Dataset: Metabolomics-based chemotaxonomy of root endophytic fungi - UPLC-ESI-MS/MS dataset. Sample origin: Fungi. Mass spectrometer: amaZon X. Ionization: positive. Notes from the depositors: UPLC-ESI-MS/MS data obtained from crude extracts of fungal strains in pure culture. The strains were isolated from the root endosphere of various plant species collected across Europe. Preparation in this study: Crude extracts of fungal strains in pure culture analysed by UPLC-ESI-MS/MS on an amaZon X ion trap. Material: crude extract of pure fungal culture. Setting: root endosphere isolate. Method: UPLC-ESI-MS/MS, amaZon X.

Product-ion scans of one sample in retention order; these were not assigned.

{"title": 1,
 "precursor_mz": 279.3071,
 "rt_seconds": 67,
 "msms": [[263.9828, 9], [263.3049, 7], [263.0202, 3], [261.1950, 12], [260.2715, 5], [259.9787, 16], [257.1160, 12], [252.1875, 9], [251.7713, 4], [245.2407, 5], [237.9034, 5], [237.0255, 8], [236.7334, 6], [236.0915, 5], [235.7912, 4], [234.9810, 12], [220.0146, 7], [219.0679, 45], [206.9286, 6], [205.9909, 4], [203.0839, 3], [190.1253, 3], [180.0709, 100], [173.0843, 9], [168.0838, 7], [164.9898, 3], [164.0533, 3], [161.1239, 6], [157.0845, 5], [152.9594, 3], [150.1458, 3], [149.0553, 3], [147.0528, 7], [145.0531, 11], [137.0963, 10], [125.1077, 11]]}

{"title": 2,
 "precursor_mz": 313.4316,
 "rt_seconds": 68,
 "msms": [[309.8358, 54], [307.8657, 24], [301.1154, 28], [297.0984, 25], [296.0257, 38], [295.2240, 37], [293.9074, 44], [292.1569, 18], [291.2108, 22], [290.8358, 19], [289.7972, 21], [287.0212, 36], [284.9817, 18], [283.7404, 17], [272.9905, 20], [268.9353, 25], [262.8351, 19], [257.1880, 100], [255.7411, 31], [253.9693, 56], [253.2406, 22], [252.0845, 24], [248.0530, 19], [239.2281, 64], [234.0597, 36], [228.0040, 27], [207.0845, 20], [199.0846, 44], [172.1525, 93], [151.0818, 23], [144.0844, 21], [125.1455, 58], [124.1314, 19], [123.1172, 70], [111.0218, 19], [108.9966, 32]]}

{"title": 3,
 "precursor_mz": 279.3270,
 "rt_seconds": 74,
 "msms": [[276.7563, 4], [263.8726, 4], [262.1499, 4], [261.9968, 7], [260.9869, 6], [260.0649, 8], [252.0186, 6], [250.1174, 7], [249.0485, 8], [248.0664, 7], [236.9011, 7], [236.0007, 6], [234.8906, 9], [224.0540, 7], [220.0270, 9], [219.1653, 13], [218.9853, 25], [214.9284, 5], [213.9903, 6], [209.0843, 8], [204.9759, 9], [200.9714, 16], [195.0749, 5], [192.0765, 7], [182.1024, 11], [180.0219, 100], [173.0219, 5], [170.8665, 5], [166.0219, 6], [162.1770, 12], [161.0247, 9], [153.0599, 9], [150.1786, 4], [149.9998, 4], [147.9473, 5], [141.0843, 4]]}

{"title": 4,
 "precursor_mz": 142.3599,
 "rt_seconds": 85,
 "msms": [[124.0840, 100], [114.1186, 25], [113.9620, 86]]}

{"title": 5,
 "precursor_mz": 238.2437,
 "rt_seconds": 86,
 "msms": [[235.1706, 3], [221.0854, 13], [219.8830, 1], [219.0775, 35], [215.9907, 5], [213.9047, 5], [209.0647, 6], [207.0717, 14], [206.0446, 100], [202.0219, 20], [201.2039, 3], [200.9896, 1], [195.9276, 3], [195.1144, 3], [192.0418, 2], [190.9907, 3], [181.0532, 2], [178.0957, 4], [177.8646, 8], [177.1138, 1], [176.8656, 3], [175.1106, 1], [174.0530, 6], [163.0532, 5], [150.0840, 7], [145.0487, 3], [133.0905, 6], [129.0485, 1], [119.0214, 6], [118.0072, 42], [110.0201, 16]]}

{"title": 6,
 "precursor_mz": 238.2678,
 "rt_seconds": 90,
 "msms": [[235.1466, 4], [222.1156, 2], [221.0703, 9], [220.0840, 10], [219.0700, 8], [218.8605, 9], [215.0222, 4], [210.0767, 8], [207.9609, 5], [207.0390, 11], [206.0457, 100], [205.1141, 1], [201.0635, 7], [195.1452, 5], [193.0247, 5], [192.0230, 4], [181.0844, 2], [177.8059, 6], [173.9592, 3], [173.1467, 3], [167.2093, 2], [165.1158, 2], [159.9594, 3], [151.0803, 5], [137.1155, 6], [135.1178, 10], [125.0530, 2], [121.1159, 2], [120.0220, 5], [118.0966, 18], [111.0537, 2], [109.1207, 2]]}

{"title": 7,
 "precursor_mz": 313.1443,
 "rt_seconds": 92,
 "msms": [[297.0352, 65], [296.6848, 22], [296.3359, 62], [295.3088, 27], [295.0331, 29], [294.2209, 69], [286.9286, 27], [285.8655, 33], [284.9920, 54], [284.7092, 28], [277.0492, 26], [271.7715, 64], [267.9621, 83], [267.0844, 63], [266.2445, 43], [265.9563, 36], [257.9594, 30], [257.3223, 29], [257.1371, 90], [254.0768, 59], [252.9600, 63], [240.2401, 25], [239.1423, 75], [238.1511, 38], [221.1477, 100], [205.0212, 23], [165.2092, 27], [151.1469, 37], [135.1783, 31], [123.1163, 97], [116.1159, 23], [102.0836, 21]]}

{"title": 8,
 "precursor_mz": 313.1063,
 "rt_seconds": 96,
 "msms": [[307.2137, 53], [298.7734, 12], [297.2150, 15], [296.2032, 35], [294.0961, 24], [292.7724, 16], [286.9587, 12], [286.0529, 15], [285.1154, 26], [278.3273, 19], [276.8345, 21], [276.1461, 14], [267.8502, 12], [257.2532, 100], [253.8626, 46], [252.0775, 21], [250.8978, 14], [249.8475, 31], [248.9916, 46], [241.0216, 15], [235.9592, 33], [235.0844, 29], [221.0532, 21], [212.0989, 13], [210.2466, 16], [209.9906, 17], [195.9921, 18], [192.9280, 31], [189.8660, 18], [172.9280, 12], [172.1722, 23], [138.9018, 19], [137.0858, 22], [125.1124, 17], [123.1086, 31], [111.0833, 21]]}

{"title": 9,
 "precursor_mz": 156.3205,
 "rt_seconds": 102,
 "msms": [[138.9903, 10], [125.1445, 12], [124.0286, 100], [114.0519, 13]]}

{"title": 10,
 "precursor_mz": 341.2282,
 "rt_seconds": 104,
 "msms": [[339.0261, 55], [336.8932, 26], [332.2717, 27], [325.1057, 26], [323.7413, 30], [322.9745, 43], [322.1255, 39], [319.8031, 22], [317.0272, 80], [314.0852, 24], [311.1157, 32], [306.2117, 22], [299.9278, 20], [293.8969, 26], [285.2759, 100], [268.1171, 20], [267.1592, 29], [259.8981, 30], [256.2145, 19], [256.0578, 44], [243.9906, 20], [239.0531, 29], [236.1015, 22], [235.0935, 43], [234.0218, 28], [222.8345, 43], [210.0140, 39], [207.8657, 43], [206.9284, 24], [163.2090, 27], [153.1782, 22], [148.9905, 23], [136.9931, 22], [123.0860, 28], [117.0216, 24], [109.1301, 70]]}

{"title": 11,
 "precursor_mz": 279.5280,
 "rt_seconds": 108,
 "msms": [[264.1293, 6], [263.1532, 7], [262.9499, 5], [261.2164, 11], [261.0052, 10], [260.0565, 8], [257.9344, 7], [249.0698, 7], [245.0462, 8], [242.2093, 9], [237.1508, 8], [236.1156, 4], [234.8868, 7], [234.1593, 8], [230.0529, 4], [222.8344, 4], [220.0502, 23], [219.0190, 37], [215.1452, 5], [213.9910, 4], [205.1296, 9], [201.0667, 10], [197.1153, 4], [183.1158, 8], [182.1022, 11], [180.0274, 100], [179.0949, 7], [175.8656, 4], [166.8971, 5], [158.0648, 4], [153.0503, 8], [149.9772, 16], [149.0533, 4], [148.0214, 5], [133.0528, 7], [118.9591, 6]]}

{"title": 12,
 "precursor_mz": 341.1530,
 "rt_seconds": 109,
 "msms": [[329.0224, 27], [325.1075, 54], [323.2650, 57], [323.0124, 43], [322.2437, 33], [322.0510, 43], [321.8004, 55], [321.0530, 23], [318.7719, 23], [315.7787, 52], [314.8659, 45], [312.1781, 35], [310.0864, 63], [303.3652, 24], [297.2719, 36], [294.9893, 27], [292.3351, 30], [284.1156, 33], [283.2120, 77], [282.9903, 28], [282.1438, 45], [279.8649, 22], [277.1160, 100], [268.2140, 42], [268.0219, 31], [267.2197, 78], [266.1568, 55], [265.2752, 74], [231.1157, 33], [204.8660, 54], [193.0841, 22], [165.1471, 31], [163.1153, 23], [135.1244, 43], [123.1669, 37], [101.0430, 22]]}
